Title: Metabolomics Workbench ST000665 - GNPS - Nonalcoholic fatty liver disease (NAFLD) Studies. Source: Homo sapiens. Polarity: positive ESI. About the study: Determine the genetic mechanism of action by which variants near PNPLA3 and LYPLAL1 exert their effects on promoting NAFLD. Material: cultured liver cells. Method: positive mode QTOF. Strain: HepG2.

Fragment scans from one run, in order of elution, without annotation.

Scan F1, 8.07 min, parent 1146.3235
1146.3217 100
1111.2842 10
1095.2513 1
889.2299 1
836.1508 1
835.6626 1
651.1343 1
593.1587 1
577.1308 1
519.1341 2
503.1062 4
445.1189 10
429.0889 12
415.0334 1
371.1007 14
355.0691 12
341.0186 3
297.0827 1
295.1044 1
281.0500 3
267.0003 1
221.0834 1

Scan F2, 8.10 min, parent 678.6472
678.6521 100
661.5506 3
661.4976 4
661.4498 2
660.6343 1
643.5909 1
643.5461 4
643.5148 4
620.5830 3
618.5402 2
605.5291 1
602.5876 5
602.5657 3
579.5843 13
563.4973 3
340.2912 1
339.2927 1
327.3364 1
313.3250 1
310.3096 1
296.2978 2
238.1200 1
236.2399 2
199.0846 2
198.0858 1
197.0809 3
184.0735 3
59.0629 16

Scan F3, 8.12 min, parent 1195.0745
1195.0732 32
612.5554 100
600.5539 45
595.5285 12
583.5257 7
577.5154 85
574.5208 2
565.5169 48
341.3043 11
339.2898 17
327.2887 15
313.2737 34
311.2581 4
299.2584 1

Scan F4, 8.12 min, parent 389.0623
389.0656 5
371.0545 18
329.0061 1
195.0366 100
152.9887 2
134.9785 4
116.9682 30

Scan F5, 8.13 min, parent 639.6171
622.5460 16
604.5333 100
603.5328 4
602.5999 2
368.3235 5
367.3201 3
366.3076 5
365.3038 3
342.3085 2
341.3036 2
340.2917 77
339.2880 75
338.2758 2
338.2076 1
337.2718 1
314.2772 5
313.2736 5
312.2616 3
311.2582 3
266.2557 3
265.2527 4
248.2454 2
247.2416 2
149.1323 1
135.1164 2
121.1016 2
95.0864 1

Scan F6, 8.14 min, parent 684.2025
684.2000 100
489.0553 1
475.0034 1
445.1203 1
429.0876 32
415.0355 1
400.9845 3
359.0306 2
355.0675 15
341.0163 20
324.9900 1
295.1001 1
281.0516 4
266.9983 2
223.0638 1
221.0842 5
207.0327 2
149.0433 1
147.0650 1
73.0493 1

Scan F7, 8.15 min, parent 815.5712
815.5630 8
813.0766 5
797.6797 2
195.0364 62
186.0777 2
185.0767 6
184.0736 100
124.9999 2
116.9680 3

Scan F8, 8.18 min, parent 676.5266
659.5585 78
659.5102 41
658.6630 5
658.5962 10
641.5876 6
641.5472 88
641.4932 6
577.4339 6
567.5162 6
391.3112 13
377.3045 65
365.2966 7
363.2920 6
353.3014 21
351.2837 5
341.3114 6
339.2900 100
325.2803 7
313.2708 8
303.2688 22
285.2531 11
283.2500 5
263.1265 5
203.1798 6
197.0806 49
191.1800 5
163.1487 5
135.1149 5

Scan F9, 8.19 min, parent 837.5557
837.5494 23
834.9902 1
778.6055 49
777.5940 2
654.6107 24
653.6024 2
643.5261 100
217.0179 27
184.0732 1

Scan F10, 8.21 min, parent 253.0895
253.0893 10
195.0358 100
193.0018 1
152.9884 2
134.9778 6
116.9686 70
114.9534 3
88.9380 2
59.0628 42

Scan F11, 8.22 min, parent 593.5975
593.5930 100
591.6968 4
575.5855 7
338.3410 1
327.3364 62
326.2964 1
310.3099 72
309.3260 68
282.2786 1

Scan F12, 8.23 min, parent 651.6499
651.6455 100
649.5554 2
634.5472 1
616.5335 3
593.5958 17
350.2766 1
349.2713 1
342.3078 5
341.3043 4
328.2916 1
327.3372 2
327.2931 1
310.3096 3
309.3271 2
276.2423 1
275.2392 1
257.2292 1
59.0630 33

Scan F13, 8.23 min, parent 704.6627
704.6627 100
687.5586 1
687.5339 1
687.5056 1
686.5735 1
644.5213 1
631.5308 6
631.5089 1
629.5551 2
628.6050 7
628.5776 1
619.5102 1
606.5566 1
589.5151 3
563.4955 3
367.3215 1
365.3115 1
339.2889 5
309.3191 1
265.2523 1
264.2669 2
262.2510 2
195.0325 1
185.0746 2
184.0737 20
112.0967 1
111.0912 3
59.0625 13

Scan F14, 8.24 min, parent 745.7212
745.7245 12
685.5162 10
685.4797 2
667.5017 2
646.6069 28
630.5559 1
630.5332 1
629.2347 5
628.5998 100
615.5745 9
610.5964 3
610.5750 5
604.5370 48
603.5301 4
598.6009 4
551.6198 3
403.2585 4
366.3835 2
349.3587 1
349.2479 1
347.2284 4
321.2054 4
280.2577 2
262.2514 25
195.0356 2
184.0730 5
153.1382 1
100.1133 2

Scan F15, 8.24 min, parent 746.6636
746.6559 61
744.1636 3
686.5070 7
647.6444 3
647.6069 12
646.6066 2
631.5771 2
631.5594 2
631.5323 1
629.6053 39
628.5891 2
616.6062 2
616.5817 3
611.5967 7
605.5458 100
552.6087 32
348.2299 2
265.2534 3
263.2537 5
262.2567 4
184.0725 41
124.9974 2
100.1124 20
83.0868 1

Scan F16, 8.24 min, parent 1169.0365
1169.0371 10
1151.8578 2
1151.8140 9
1133.8403 1
1133.7992 2
1133.7756 1
843.6592 3
842.6554 3
647.6646 2
638.5694 100
627.5330 4
621.5449 9
616.5777 2
603.5309 60
548.5006 42
531.4764 6
475.4110 25
419.3494 10
367.3181 2
365.3001 2
341.3043 6
339.2893 23
337.2682 4
313.2730 4
311.2547 1
149.0590 1

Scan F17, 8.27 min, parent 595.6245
593.6970 3
577.5902 5
530.4641 3
329.3426 22
328.3401 38
327.3364 16
312.3167 51
311.3151 100
310.3190 74
309.3255 20

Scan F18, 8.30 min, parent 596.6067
596.5999 100
594.6876 1
579.5661 1
578.5838 17
561.5292 1
561.4865 1
560.5718 2
531.4745 1
340.3501 1
339.2962 1
337.2622 1
330.3443 2
329.3416 3
328.3392 3
327.3365 1
313.3210 5
312.3161 13
311.3154 13
310.3278 5
310.3088 3
309.3302 2
302.3024 2
284.2949 4
266.2839 1
256.2632 2

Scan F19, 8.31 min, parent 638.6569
621.5460 7
620.5956 7
615.5782 2
603.5324 100
602.5839 2
593.5958 99
575.5883 1
367.3187 5
365.3048 4
341.3051 30
339.2885 68
337.2727 11
327.3366 17
313.2722 9
311.2571 3
310.3099 25
309.3255 14
265.2526 2
263.2361 2
245.2237 1
236.2365 1

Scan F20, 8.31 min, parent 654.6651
637.5627 10
636.6096 1
619.5537 100
618.5525 3
617.5472 3
595.6072 1
593.5983 6
591.5873 1
383.3427 1
382.3409 1
369.3262 3
368.3248 3
367.3177 2
355.3099 16
354.3065 20
353.3055 9
341.2947 14
340.2930 21
339.2888 13
327.3346 1
327.2857 2
326.2756 3
313.2624 1
312.2608 2
310.3115 2
262.2578 1
59.0627 3

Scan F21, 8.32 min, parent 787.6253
787.6150 100
785.1077 1
593.5960 4
310.3108 1
195.0360 46
185.0758 2
184.0729 20
134.9791 1
125.0005 1
116.9679 3

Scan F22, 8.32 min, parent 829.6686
827.0248 2
811.6830 64
769.5107 2
688.6225 4
667.6417 2
649.6312 22
648.6274 4
633.6281 4
631.6166 19
630.6250 4
619.6188 2
617.6138 2
615.5732 2
265.2747 4
264.2704 6
237.0826 26
196.0388 4
195.0355 76
186.0771 2
185.0766 6
184.0735 100
125.0003 2
116.9679 5

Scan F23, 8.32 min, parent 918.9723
918.9641 51
836.6623 3
650.9673 1
326.3777 100
325.3491 1
184.0720 8

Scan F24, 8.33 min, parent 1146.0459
1146.0378 8
828.1286 1
632.5588 1
615.5760 100
615.4983 1
614.6093 2
614.5657 4
604.5581 1
604.5334 2
593.6020 5
553.6117 34
552.6055 35
551.6211 3
550.6288 3
549.5128 1
476.4198 1
475.4170 3
429.0847 1
371.1074 1
313.2661 1

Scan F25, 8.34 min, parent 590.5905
590.5840 100
588.6341 1
573.3945 1
572.5755 15
560.5608 2
532.5341 1
530.9856 1
510.4276 2
493.4088 1
449.0025 2
447.2548 2
427.0028 2
396.4552 1
371.3577 2
370.3595 2
340.3575 1
326.3729 1
268.2635 5
264.2624 1
254.2507 3
250.2527 22
238.2518 2
236.2360 19
224.2346 4
222.2210 1
89.0605 1
60.0658 3
59.0627 26

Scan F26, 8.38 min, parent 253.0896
253.0894 10
195.0364 100
193.0031 1
152.9899 2
134.9789 6
116.9684 74
114.9537 3
88.9377 3
59.0632 43

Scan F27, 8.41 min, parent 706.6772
706.6817 100
704.3953 6
689.5688 6
689.5502 2
688.6284 3
648.6273 4
648.6028 3
647.5396 2
630.6112 8
629.5431 2
621.5330 7
607.6207 13
607.5991 16
591.5300 7
324.3359 2
324.3166 2
323.3461 2
310.3060 3
185.0760 4
184.0735 61
60.0656 4
59.0625 39

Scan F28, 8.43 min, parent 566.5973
566.6021 100
549.5302 7
548.5867 4
548.5320 1
531.5237 5
508.5406 14
372.4194 2
372.0568 10
371.4129 1
371.0512 5
327.3242 1
310.3317 1
310.3171 2
284.3049 2
282.3071 3
267.2722 1
264.2669 2
254.2890 2
197.0438 1
196.0413 7
195.0341 7
117.9758 1
116.9703 1
59.0629 22

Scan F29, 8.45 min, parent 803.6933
803.6902 100
743.5094 5
662.6124 35
661.6310 1
661.6095 2
645.5342 1
195.0342 1
185.0755 1
184.0728 26

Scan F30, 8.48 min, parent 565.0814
565.0827 10
424.4937 1
371.4035 1
371.0544 100
353.0436 4
329.0059 12
310.9953 5
295.0025 1
268.9538 3
195.0364 31
116.9683 4

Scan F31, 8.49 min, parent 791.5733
789.1212 1
733.5935 1
733.5624 6
733.5366 4
731.6055 3
650.6085 12
650.5336 1
650.5046 1
630.6188 1
606.5489 16
605.5429 1
195.0360 100
185.0781 5
184.0735 20
144.1013 1
134.9778 2
116.9691 5

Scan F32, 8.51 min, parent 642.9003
625.5658 9
607.5547 100
606.5505 3
605.5476 4
370.3404 1
369.3298 3
368.3242 4
367.3201 1
343.3118 18
342.3087 26
341.3001 30
340.2935 26
339.2896 13
315.2807 2
314.2777 4
313.2735 3

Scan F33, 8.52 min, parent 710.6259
710.6265 100
708.3462 1
693.5861 1
692.6578 2
677.4995 1
675.5924 1
675.5720 1
631.6310 1
631.5605 1
623.6124 5
622.6075 1
605.6093 18
604.6022 2
587.6075 1
587.5836 1
467.3865 1
339.2938 1
265.2672 3
264.2678 5
252.2701 1
237.2409 1
236.2433 1
236.2306 1
114.0978 1
100.1110 2
88.0773 29
83.0876 1
59.0633 1

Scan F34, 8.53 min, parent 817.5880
817.5813 11
815.0773 3
799.6943 5
676.6355 4
196.0389 3
195.0365 100
186.0782 8
185.0764 25
184.0739 95
125.0006 2
116.9684 5

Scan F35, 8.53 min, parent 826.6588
826.6589 100
815.6958 3
808.6935 38
778.6060 1
767.6050 1
685.6072 30
664.6733 1
664.6511 1
646.6444 14
630.6658 1
628.6376 4
616.6312 1
577.5138 1
467.3725 1
425.3996 1
397.3660 1
296.2970 1
292.3009 1
278.2829 6
264.2667 1
184.0736 10

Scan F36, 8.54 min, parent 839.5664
839.5665 26
837.6798 1
836.9962 2
821.7053 2
780.6114 29
779.6260 2
779.5967 3
656.6204 9
655.6140 4
645.5401 100
644.5913 2
217.0180 39
184.0741 4

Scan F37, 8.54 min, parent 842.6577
824.6995 3
784.5837 2
648.6242 2
630.6149 5
195.0364 100
185.0773 4
184.0737 35
134.9788 1
116.9682 6

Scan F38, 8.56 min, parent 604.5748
602.6647 3
586.5911 32
574.5904 9
411.0438 2
368.3890 4
340.3572 2
282.2789 11
264.2685 72
254.2473 15
252.2680 6
250.2529 2
236.2372 100
224.2370 9
217.0176 3

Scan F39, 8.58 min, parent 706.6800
706.6786 100
704.4081 1
648.6272 1
630.6157 6
612.6076 1
607.6172 2
264.2677 1
184.0732 3
59.0631 18

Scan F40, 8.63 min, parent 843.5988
843.5964 10
785.5806 2
702.6478 1
631.6201 4
196.0395 10
195.0359 100
185.0763 3
184.0729 43
134.9784 1
116.9680 6

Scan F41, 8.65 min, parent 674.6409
674.6364 71
671.6082 2
656.6321 100
638.6211 10
626.6243 2
366.3759 1
308.2949 2
292.2985 2
290.2838 12
280.2618 3
273.2571 1
264.2708 5
262.2534 22
250.2530 2

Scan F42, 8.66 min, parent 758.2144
758.2167 100
756.1186 1
755.7946 1
741.1898 1
503.1046 12
489.0544 1
429.0910 9
415.0359 5
400.9860 1
369.1257 1
359.0337 1
355.0718 5
344.9797 1
341.0172 8
326.9687 2
299.0625 3
295.1009 1
285.0125 1
281.0526 16
225.0396 1
221.0838 4
207.0300 1
184.0731 14
147.0658 2
73.0487 1

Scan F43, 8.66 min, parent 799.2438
799.2461 31
796.6854 1
782.5692 2
781.1028 1
760.5773 6
739.4923 4
658.6099 1
658.5845 2
605.0758 36
593.5756 1
587.0606 6
411.0459 100
395.0684 1
393.0419 3
217.0175 59
195.0348 1
184.0723 4
59.0635 4

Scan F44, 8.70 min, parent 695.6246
695.6271 100
678.6268 3
678.5032 2
677.6603 20
660.5895 10
650.6398 33
637.6392 3
632.6386 12
632.6143 8
619.6318 5
619.6187 3
614.6249 3
597.4866 2
580.5375 68
576.5102 3
575.5029 3
501.5222 2
424.3763 5
424.3571 6
423.3777 4
423.3584 6
396.3303 3
251.2521 2
246.1954 2
189.1705 2
100.1137 3
60.0617 3
59.0632 39

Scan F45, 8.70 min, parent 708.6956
708.6940 100
706.4341 1
691.4840 1
673.5731 1
663.6381 1
663.4542 1
650.6614 1
650.6345 2
645.6271 2
632.6255 3
621.6262 18
593.5362 1
387.3596 1
355.3680 2
338.3402 2
337.3547 2
327.3356 1
310.3088 2
309.3271 1
59.0629 15

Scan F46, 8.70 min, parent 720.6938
720.7042 100
703.6006 2
685.5917 2
644.6337 3
621.6268 88
605.5449 5
603.6178 1
579.5348 7
423.3619 9
405.3496 1
355.3706 6
338.3430 7
337.3579 5
327.3370 5
310.3082 7
309.3249 4
245.1860 2
184.0742 1
177.1629 1
100.1141 1
59.0630 7

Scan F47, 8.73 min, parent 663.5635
663.5665 5
645.6353 100
627.6267 11
615.6253 3
607.3871 1
495.2647 2
292.3006 1
283.2826 2
282.2787 2
279.2867 7
278.2855 8
266.2850 1
265.2714 9
264.2677 13
252.2674 1
250.2511 2

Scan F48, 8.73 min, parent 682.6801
682.6819 100
665.5908 8
665.4503 5
647.6309 2
647.5879 41
646.5806 2
645.5853 4
637.6251 7
624.6263 3
621.6346 3
619.6193 24
609.4117 2
497.2635 3
411.3755 4
383.3440 7
382.3390 5
381.3392 6
369.3382 2
368.3264 4
341.2968 6
340.2903 9
339.2909 4
327.2838 2
283.2797 2
265.2704 3
264.2732 3
250.2561 3
59.0628 15

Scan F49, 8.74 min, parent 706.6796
706.6805 100
704.4210 1
689.6060 1
671.5958 1
648.6218 1
647.5482 1
630.6192 4
607.6282 1
591.5221 1
407.3449 1
407.3079 1
385.3456 3
369.3475 1
262.2511 1
184.0737 7
59.0633 13

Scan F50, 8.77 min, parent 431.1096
431.1072 7
237.0830 100
195.0352 77
152.9892 1
134.9783 3
116.9682 19

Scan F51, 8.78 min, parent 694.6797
694.6787 100
692.4885 1
692.4355 1
677.5943 3
676.6593 2
676.6160 1
659.5840 5
658.6346 1
658.5918 1
636.6303 1
631.6140 1
618.6177 5
603.5347 1
579.5333 33
575.5074 1
423.3533 2
407.2528 1
395.3167 3
393.3248 1
392.3374 1
392.3201 1
391.3170 1
343.3099 1
342.3074 1
341.3059 1
250.2558 1
100.1116 1
59.0627 16
